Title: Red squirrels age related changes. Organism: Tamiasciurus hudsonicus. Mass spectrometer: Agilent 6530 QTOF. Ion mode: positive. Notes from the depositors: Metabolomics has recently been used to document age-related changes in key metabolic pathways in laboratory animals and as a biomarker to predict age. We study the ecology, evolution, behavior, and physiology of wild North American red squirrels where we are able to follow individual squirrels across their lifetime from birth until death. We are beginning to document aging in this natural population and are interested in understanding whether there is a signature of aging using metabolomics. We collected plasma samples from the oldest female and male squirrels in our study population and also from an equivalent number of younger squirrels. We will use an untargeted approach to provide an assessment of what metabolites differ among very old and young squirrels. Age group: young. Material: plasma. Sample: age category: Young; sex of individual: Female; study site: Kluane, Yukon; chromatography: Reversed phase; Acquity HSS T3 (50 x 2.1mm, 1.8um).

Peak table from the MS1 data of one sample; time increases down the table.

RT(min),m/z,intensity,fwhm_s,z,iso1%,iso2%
29.59,633.795,3.4e3,9,1,36,-
29.60,650.808,1.1e4,10,1,48,15
29.64,820.876,2.3e3,5,-,-,-
29.66,878.972,3.0e3,3,-,-,-
29.71,910.997,3.1e3,3,-,-,-
29.71,706.795,2.9e3,23,-,-,-
29.73,293.255,2.4e3,5,-,-,-
29.75,910.988,2.8e3,5,-,-,-
29.76,672.761,4.6e3,3,-,-,-
29.78,383.408,4.0e3,21,1,34,-
29.79,796.845,2.5e3,18,-,-,-
29.79,914.025,2.3e3,23,-,-,-
29.84,182.990,4.9e3,11,-,-,-
29.87,147.961,2.6e3,12,-,-,-
29.88,915.988,3.6e3,20,-,-,-
29.92,139.986,2.3e3,52,-,-,-
